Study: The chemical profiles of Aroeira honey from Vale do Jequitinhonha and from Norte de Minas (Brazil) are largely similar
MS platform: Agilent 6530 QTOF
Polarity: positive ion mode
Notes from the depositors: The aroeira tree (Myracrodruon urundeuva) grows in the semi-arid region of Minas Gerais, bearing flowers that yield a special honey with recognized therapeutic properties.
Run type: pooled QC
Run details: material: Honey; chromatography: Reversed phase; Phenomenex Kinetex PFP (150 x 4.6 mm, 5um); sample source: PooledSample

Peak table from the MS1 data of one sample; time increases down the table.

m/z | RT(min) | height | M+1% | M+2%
112.955 | 10.55 | 1.2e3 | - | -
317.159 | 10.55 | 4.1e3 | - | -
125.096 | 10.55 | 1.4e3 | - | -
213.110 | 10.55 | 1.1e3 | - | -
407.128 | 10.55 | 1.1e3 | - | -
487.215 | 10.56 | 1.4e3 | - | -
311.137 | 10.56 | 1.1e3 | - | -
199.064 | 10.57 | 2.2e3 | - | -
410.191 | 10.57 | 1.6e3 | 44 | -
323.139 | 10.57 | 1.4e3 | - | -
161.062 | 10.57 | 1.3e3 | - | -
265.026 | 10.57 | 1.2e3 | - | -
351.175 | 10.57 | 1.1e3 | - | -
241.141 | 10.58 | 1.6e3 | - | -
178.085 | 10.58 | 1.5e3 | - | -
126.967 | 10.58 | 1.2e3 | - | -
345.153 | 10.58 | 1.2e3 | - | -
263.122 | 10.58 | 1.2e3 | - | -
311.104 | 10.59 | 3.4e3 | - | -
141.959 | 10.59 | 1.3e3 | - | -
155.070 | 10.60 | 4.3e3 | 16 | -
477.201 | 10.60 | 4.2e3 | - | -
369.146 | 10.60 | 1.1e3 | - | -
111.044 | 10.61 | 3.6e3 | - | -
281.094 | 10.61 | 2.1e3 | - | -
303.177 | 10.61 | 1.8e3 | - | -
427.149 | 10.61 | 1.5e3 | - | -
401.157 | 10.62 | 1.6e3 | - | -
371.164 | 10.62 | 1.4e3 | - | -
268.113 | 10.62 | 1.3e3 | - | -
268.065 | 10.62 | 1.1e3 | - | -
194.118 | 10.62 | 1.1e3 | - | -
271.084 | 10.63 | 1.2e3 | - | -
339.134 | 10.64 | 4.8e3 | - | -
127.039 | 10.64 | 1.3e3 | - | -
254.081 | 10.65 | 2.8e3 | - | -
186.043 | 10.65 | 1.8e3 | - | -
363.122 | 10.65 | 1.7e3 | - | -
240.993 | 10.65 | 1.6e3 | - | -
407.058 | 10.65 | 1.5e3 | - | -
266.996 | 10.65 | 1.3e3 | - | -
289.127 | 10.65 | 1.2e3 | - | -
141.957 | 10.65 | 1.0e3 | - | -
109.065 | 10.66 | 4.6e3 | - | -
355.102 | 10.66 | 4.4e3 | 35 | -
109.028 | 10.66 | 3.0e3 | - | -
235.045 | 10.66 | 2.8e3 | - | -
189.049 | 10.66 | 2.4e3 | - | -
167.069 | 10.66 | 2.1e3 | - | -
365.105 | 10.66 | 1.8e3 | - | -
495.181 | 10.66 | 1.8e3 | - | -
371.158 | 10.66 | 1.4e3 | - | -
133.101 | 10.66 | 1.3e3 | - | -
111.087 | 10.66 | 1.2e3 | - | -
150.091 | 10.66 | 1.2e3 | - | -
162.111 | 10.66 | 1.2e3 | - | -
225.015 | 10.66 | 1.1e3 | - | -
305.157 | 10.66 | 1.0e3 | - | -
267.114 | 10.66 | 3.6e3 | - | -
133.099 | 10.66 | 1.7e3 | - | -
280.097 | 10.66 | 1.5e3 | - | -
256.965 | 10.66 | 1.4e3 | - | -
177.020 | 10.66 | 1.3e3 | - | -
517.225 | 10.67 | 3.0e3 | - | -
460.276 | 10.67 | 2.0e3 | - | -
167.034 | 10.67 | 1.1e3 | - | -
356.174 | 10.68 | 2.8e3 | - | -
169.121 | 10.68 | 2.2e3 | - | -
315.154 | 10.68 | 2.0e3 | - | -
150.125 | 10.68 | 1.3e3 | - | -
279.157 | 10.68 | 1.3e3 | - | -
345.154 | 10.69 | 3.2e3 | - | -
327.141 | 10.69 | 2.4e3 | - | -
285.124 | 10.69 | 2.0e3 | - | -
210.124 | 10.69 | 1.7e3 | - | -
179.142 | 10.70 | 2.7e3 | - | -
110.070 | 10.70 | 1.5e3 | - | -
116.931 | 10.70 | 1.1e3 | - | -
214.058 | 10.70 | 1.1e3 | - | -
291.114 | 10.70 | 1.1e3 | - | -
179.068 | 10.71 | 1.7e3 | - | -
119.083 | 10.71 | 1.6e3 | - | -
379.102 | 10.71 | 1.6e3 | - | -
244.939 | 10.71 | 1.4e3 | - | -
217.104 | 10.71 | 1.3e3 | - | -
223.063 | 10.71 | 1.2e3 | - | -
191.104 | 10.71 | 1.1e3 | - | -
455.181 | 10.71 | 3.8e3 | 28 | -
285.122 | 10.71 | 3.1e3 | - | -
383.125 | 10.71 | 2.6e3 | 25 | -
547.200 | 10.71 | 1.6e3 | 54 | -
151.111 | 10.71 | 1.6e3 | - | -
292.986 | 10.71 | 1.2e3 | - | -
329.171 | 10.72 | 2.4e3 | 36 | -
263.089 | 10.72 | 2.3e3 | - | -
261.125 | 10.72 | 1.9e3 | - | -
303.145 | 10.72 | 1.6e3 | - | -
564.359 | 10.72 | 1.6e3 | - | -
255.083 | 10.72 | 1.5e3 | - | -
245.077 | 10.72 | 1.3e3 | - | -
547.333 | 10.72 | 1.3e3 | - | -
126.965 | 10.72 | 1.1e3 | - | -
107.049 | 10.72 | 1.1e3 | - | -
501.185 | 10.72 | 1.1e3 | - | -
105.069 | 10.73 | 3.3e3 | - | -
220.094 | 10.73 | 2.4e3 | - | -
453.083 | 10.73 | 1.6e3 | - | -
339.140 | 10.73 | 1.2e3 | - | -
324.133 | 10.73 | 1.2e3 | - | -
325.270 | 10.73 | 1.1e3 | - | -
281.033 | 10.74 | 4.0e3 | - | -
223.004 | 10.74 | 4.0e3 | 25 | -
151.074 | 10.74 | 3.9e3 | - | -
219.058 | 10.74 | 3.7e3 | - | -
369.148 | 10.74 | 3.2e3 | 36 | -
265.055 | 10.74 | 3.2e3 | 23 | -
179.069 | 10.74 | 2.9e3 | - | -
161.059 | 10.74 | 2.6e3 | - | -
134.071 | 10.74 | 2.3e3 | - | -
135.080 | 10.74 | 2.2e3 | - | -
281.093 | 10.74 | 1.4e3 | - | -
239.048 | 10.74 | 1.4e3 | - | -
333.004 | 10.74 | 1.3e3 | - | -
190.051 | 10.74 | 1.3e3 | - | -
221.008 | 10.74 | 1.1e3 | - | -
353.303 | 10.74 | 1.1e3 | - | -
105.031 | 10.74 | 1.1e3 | - | -
261.122 | 10.75 | 2.0e3 | - | -
414.269 | 10.75 | 2.0e3 | - | -
297.240 | 10.75 | 1.9e3 | - | -
118.040 | 10.75 | 1.4e3 | - | -
350.113 | 10.75 | 1.1e3 | - | -
108.055 | 10.75 | 1.1e3 | - | -
297.006 | 10.75 | 1.1e3 | - | -
136.046 | 10.75 | 1.1e3 | - | -
165.054 | 10.76 | 2.6e3 | - | -
371.165 | 10.76 | 2.4e3 | - | -
365.103 | 10.76 | 1.5e3 | - | -
441.297 | 10.76 | 1.2e3 | - | -
223.094 | 10.77 | 1.4e3 | - | -
103.053 | 10.77 | 1.4e3 | - | -
260.024 | 10.77 | 1.2e3 | - | -
318.161 | 10.77 | 1.2e3 | - | -
265.019 | 10.77 | 1.1e3 | - | -
315.135 | 10.77 | 3.9e3 | - | -
102.127 | 10.77 | 2.0e3 | - | -
189.066 | 10.77 | 1.8e3 | - | -
149.075 | 10.77 | 1.5e3 | - | -
280.095 | 10.77 | 1.4e3 | - | -
387.157 | 10.77 | 1.4e3 | - | -
348.122 | 10.77 | 1.3e3 | - | -
210.126 | 10.77 | 1.2e3 | - | -
361.149 | 10.77 | 1.1e3 | - | -
227.116 | 10.77 | 1.1e3 | - | -
176.069 | 10.78 | 2.4e3 | - | -
373.181 | 10.78 | 2.1e3 | - | -
371.126 | 10.78 | 2.1e3 | - | -
393.297 | 10.78 | 1.9e3 | - | -
126.967 | 10.78 | 1.2e3 | - | -
158.059 | 10.79 | 2.8e3 | - | -
118.064 | 10.80 | 4.5e3 | - | -
363.133 | 10.80 | 4.5e3 | 26 | -
373.184 | 10.80 | 1.9e3 | - | -
346.127 | 10.80 | 1.5e3 | - | -
449.790 | 10.80 | 1.3e3 | - | -
137.096 | 10.81 | 3.0e3 | - | -
179.104 | 10.81 | 1.7e3 | - | -
267.113 | 10.82 | 4.8e3 | - | -
134.892 | 10.82 | 1.2e3 | - | -
189.127 | 10.82 | 1.1e3 | - | -
265.024 | 10.83 | 1.4e3 | - | -
260.090 | 10.83 | 1.1e3 | - | -
139.074 | 10.84 | 2.3e3 | - | -
135.078 | 10.84 | 1.5e3 | - | -
268.114 | 10.84 | 1.4e3 | - | -
150.090 | 10.85 | 3.9e3 | - | -
209.114 | 10.85 | 3.0e3 | - | -
163.113 | 10.85 | 2.7e3 | - | -
135.116 | 10.85 | 2.5e3 | - | -
177.126 | 10.85 | 2.4e3 | - | -
277.098 | 10.85 | 1.9e3 | - | -
271.115 | 10.85 | 1.8e3 | - | -
308.087 | 10.85 | 1.3e3 | - | -
181.122 | 10.85 | 1.3e3 | - | -
111.080 | 10.86 | 3.9e3 | - | -
187.111 | 10.86 | 2.0e3 | - | -
145.075 | 10.86 | 1.6e3 | - | -
116.931 | 10.86 | 1.3e3 | - | -
119.085 | 10.87 | 1.8e3 | - | -
261.121 | 10.87 | 1.8e3 | - | -
195.136 | 10.87 | 1.5e3 | - | -
111.043 | 10.87 | 1.5e3 | - | -
125.095 | 10.87 | 1.3e3 | - | -
159.117 | 10.87 | 1.3e3 | - | -
400.217 | 10.87 | 1.2e3 | - | -
170.997 | 10.87 | 1.2e3 | - | -
127.073 | 10.87 | 1.1e3 | - | -
118.086 | 10.88 | 3.0e3 | - | -
241.942 | 10.88 | 2.2e3 | - | -
167.105 | 10.88 | 1.6e3 | - | -
122.127 | 10.88 | 1.0e3 | - | -
239.090 | 10.88 | 1.9e3 | - | -
401.112 | 10.88 | 1.6e3 | - | -
308.091 | 10.88 | 1.5e3 | - | -
118.918 | 10.89 | 2.9e3 | - | -
116.975 | 10.89 | 1.9e3 | - | -
265.104 | 10.89 | 1.8e3 | - | -
275.140 | 10.89 | 1.1e3 | - | -
331.142 | 10.90 | 1.6e3 | - | -
325.211 | 10.90 | 1.3e3 | - | -
162.114 | 10.90 | 1.1e3 | - | -
365.116 | 10.91 | 4.0e3 | - | -
352.211 | 10.91 | 3.0e3 | 27 | -
409.092 | 10.91 | 1.4e3 | - | -
229.134 | 10.91 | 1.1e3 | - | -
175.005 | 10.92 | 3.3e3 | - | -
439.185 | 10.92 | 2.8e3 | 46 | -
195.099 | 10.92 | 1.8e3 | - | -
282.123 | 10.92 | 1.7e3 | - | -
279.158 | 10.92 | 1.4e3 | - | -
399.145 | 10.92 | 1.2e3 | - | -
368.065 | 10.92 | 1.1e3 | - | -
347.083 | 10.93 | 4.3e3 | - | -
335.100 | 10.93 | 3.2e3 | - | -
381.145 | 10.93 | 3.2e3 | - | -
129.101 | 10.93 | 2.2e3 | - | -
253.102 | 10.93 | 2.0e3 | - | -
241.101 | 10.93 | 1.5e3 | - | -
279.156 | 10.93 | 1.4e3 | - | -
144.101 | 10.93 | 1.2e3 | - | -
361.148 | 10.93 | 1.1e3 | - | -
200.054 | 10.93 | 1.0e3 | - | -
217.106 | 10.93 | 1.0e3 | - | -
347.203 | 10.94 | 3.2e3 | 28 | -
186.149 | 10.94 | 1.7e3 | - | -
504.301 | 10.94 | 1.3e3 | - | -
126.948 | 10.94 | 1.1e3 | - | -
112.991 | 10.94 | 1.0e3 | - | -
372.218 | 10.95 | 2.1e3 | 41 | -
326.147 | 10.95 | 1.8e3 | - | -
251.058 | 10.95 | 1.4e3 | - | -
273.101 | 10.95 | 1.2e3 | - | -
128.142 | 10.95 | 1.0e3 | - | -
333.155 | 10.96 | 2.9e3 | - | -
327.143 | 10.96 | 2.7e3 | - | -
318.164 | 10.96 | 2.7e3 | 28 | -
369.152 | 10.96 | 2.2e3 | 33 | -
239.124 | 10.96 | 2.1e3 | - | -
217.047 | 10.96 | 1.7e3 | - | -
281.066 | 10.96 | 1.6e3 | - | -
407.127 | 10.96 | 1.5e3 | - | -
261.127 | 10.96 | 1.5e3 | - | -
309.133 | 10.96 | 1.5e3 | - | -
401.175 | 10.96 | 1.4e3 | - | -
363.169 | 10.96 | 1.3e3 | - | -
257.068 | 10.96 | 1.0e3 | - | -
549.213 | 10.96 | 1.0e3 | - | -
613.340 | 10.97 | 4.5e3 | 39 | -
238.122 | 10.97 | 3.3e3 | - | -
309.127 | 10.97 | 1.7e3 | - | -
131.085 | 10.97 | 1.3e3 | - | -
221.044 | 10.97 | 1.3e3 | - | -
282.116 | 10.97 | 1.0e3 | - | -
284.128 | 10.98 | 4.8e3 | - | -
293.127 | 10.98 | 1.8e3 | - | -
109.076 | 10.98 | 1.3e3 | - | -
389.152 | 10.98 | 1.2e3 | - | -
271.110 | 10.98 | 1.2e3 | - | -
175.114 | 10.98 | 1.0e3 | - | -
344.134 | 10.98 | 2.2e3 | - | -
345.147 | 10.98 | 2.0e3 | - | -
193.049 | 10.98 | 1.9e3 | - | -
221.114 | 10.98 | 1.2e3 | - | -
177.089 | 10.98 | 1.1e3 | - | -
427.100 | 10.99 | 2.9e3 | - | -
371.167 | 10.99 | 2.8e3 | - | -
245.116 | 10.99 | 2.2e3 | - | -
365.099 | 10.99 | 2.0e3 | - | -
135.081 | 10.99 | 1.6e3 | - | -
279.113 | 10.99 | 1.6e3 | - | -
149.095 | 10.99 | 1.5e3 | - | -
360.112 | 10.99 | 1.5e3 | - | -
203.104 | 10.99 | 1.4e3 | - | -
205.085 | 10.99 | 1.3e3 | - | -
104.106 | 10.99 | 1.3e3 | - | -
377.047 | 10.99 | 1.2e3 | - | -
360.177 | 10.99 | 1.2e3 | - | -
161.063 | 10.99 | 1.0e3 | - | -
325.104 | 11.00 | 3.0e3 | - | -
376.085 | 11.00 | 1.8e3 | - | -
297.240 | 11.00 | 1.7e3 | - | -
233.118 | 11.00 | 1.7e3 | - | -
305.154 | 11.00 | 1.2e3 | - | -
382.149 | 11.00 | 1.1e3 | - | -
371.193 | 11.01 | 1.7e3 | - | -
256.106 | 11.01 | 1.2e3 | - | -
477.821 | 11.01 | 1.1e3 | - | -
187.085 | 11.02 | 2.2e3 | - | -
241.067 | 11.02 | 1.5e3 | - | -
112.955 | 11.02 | 1.5e3 | - | -
441.801 | 11.02 | 1.5e3 | - | -
261.130 | 11.02 | 1.4e3 | - | -
475.325 | 11.02 | 1.3e3 | - | -
453.343 | 11.02 | 1.1e3 | - | -
321.129 | 11.03 | 3.9e3 | 25 | -
189.126 | 11.03 | 1.8e3 | - | -
355.172 | 11.04 | 3.4e3 | 25 | -
207.137 | 11.04 | 1.5e3 | - | -
139.111 | 11.04 | 3.7e3 | - | -
123.115 | 11.04 | 1.6e3 | - | -
150.124 | 11.04 | 1.5e3 | - | -
188.072 | 11.04 | 1.1e3 | - | -
147.115 | 11.04 | 1.0e3 | - | -
281.135 | 11.05 | 1.5e3 | - | -
299.107 | 11.05 | 1.4e3 | - | -
275.116 | 11.05 | 1.4e3 | - | -
167.033 | 11.05 | 1.2e3 | - | -
129.069 | 11.06 | 2.4e3 | - | -
376.127 | 11.06 | 1.5e3 | - | -
350.099 | 11.06 | 1.2e3 | - | -
408.154 | 11.06 | 1.2e3 | - | -
323.140 | 11.07 | 3.6e3 | - | -
227.117 | 11.07 | 3.4e3 | - | -
344.149 | 11.08 | 3.2e3 | - | -
147.079 | 11.08 | 2.1e3 | - | -
289.127 | 11.08 | 1.7e3 | - | -
409.087 | 11.08 | 1.4e3 | - | -
324.144 | 11.08 | 1.4e3 | - | -
503.188 | 11.08 | 1.2e3 | - | -
239.086 | 11.09 | 1.4e3 | - | -
287.055 | 11.09 | 1.2e3 | - | -
183.100 | 11.09 | 1.1e3 | - | -
203.048 | 11.09 | 4.2e3 | - | -
363.110 | 11.09 | 1.1e3 | - | -
201.122 | 11.10 | 1.8e3 | - | -
347.171 | 11.10 | 1.6e3 | - | -
482.260 | 11.10 | 1.4e3 | - | -
325.115 | 11.10 | 1.2e3 | - | -
155.106 | 11.10 | 1.1e3 | - | -
345.153 | 11.11 | 4.3e3 | 27 | -
351.134 | 11.11 | 2.0e3 | - | -
243.118 | 11.11 | 1.7e3 | - | -
407.128 | 11.11 | 1.7e3 | - | -
216.978 | 11.11 | 1.2e3 | - | -
387.096 | 11.12 | 2.9e3 | - | -
228.065 | 11.12 | 2.1e3 | - | -
329.163 | 11.12 | 2.0e3 | - | -
203.081 | 11.12 | 1.8e3 | - | -
401.116 | 11.12 | 1.7e3 | - | -
371.164 | 11.12 | 1.6e3 | - | -
160.991 | 11.12 | 1.5e3 | - | -
281.067 | 11.12 | 1.2e3 | - | -
365.109 | 11.13 | 3.4e3 | - | -
201.081 | 11.13 | 1.4e3 | - | -
348.085 | 11.13 | 1.3e3 | - | -
285.130 | 11.14 | 2.6e3 | - | -
121.063 | 11.14 | 2.6e3 | - | -
327.142 | 11.14 | 2.2e3 | - | -
221.088 | 11.14 | 1.8e3 | - | -
163.113 | 11.14 | 1.6e3 | - | -
127.038 | 11.14 | 1.5e3 | - | -
116.930 | 11.14 | 1.1e3 | - | -
247.086 | 11.15 | 2.3e3 | - | -
217.049 | 11.15 | 1.4e3 | - | -
201.079 | 11.15 | 2.1e3 | - | -
420.201 | 11.15 | 1.6e3 | - | -
153.091 | 11.15 | 1.2e3 | - | -
245.139 | 11.15 | 1.2e3 | - | -
120.045 | 11.16 | 1.3e3 | - | -
158.061 | 11.16 | 1.1e3 | - | -
261.126 | 11.16 | 1.1e3 | - | -
340.178 | 11.17 | 3.0e3 | 43 | -
137.096 | 11.17 | 2.4e3 | - | -
148.039 | 11.17 | 1.3e3 | - | -
149.130 | 11.17 | 1.2e3 | - | -
657.367 | 11.18 | 3.2e3 | 36 | -
105.069 | 11.18 | 2.8e3 | - | -
321.129 | 11.18 | 2.6e3 | - | -
401.179 | 11.18 | 2.3e3 | - | -
133.099 | 11.18 | 2.2e3 | - | -
287.146 | 11.18 | 1.7e3 | - | -
111.089 | 11.18 | 1.3e3 | - | -
362.216 | 11.19 | 4.1e3 | 30 | -
123.116 | 11.19 | 3.0e3 | - | -
133.100 | 11.19 | 2.6e3 | - | -
394.193 | 11.19 | 2.2e3 | - | -
169.122 | 11.19 | 2.1e3 | - | -
135.080 | 11.19 | 1.8e3 | - | -
444.242 | 11.19 | 1.7e3 | - | -
162.055 | 11.19 | 1.6e3 | - | -
409.160 | 11.19 | 1.5e3 | - | -
209.115 | 11.19 | 1.1e3 | - | -
553.283 | 11.20 | 4.7e3 | 36 | -
151.110 | 11.20 | 3.2e3 | - | -
348.161 | 11.20 | 1.9e3 | - | -
415.125 | 11.20 | 1.7e3 | - | -
371.126 | 11.20 | 1.2e3 | - | -
311.147 | 11.20 | 1.1e3 | - | -
248.091 | 11.20 | 2.9e3 | - | -
149.059 | 11.20 | 1.9e3 | - | -
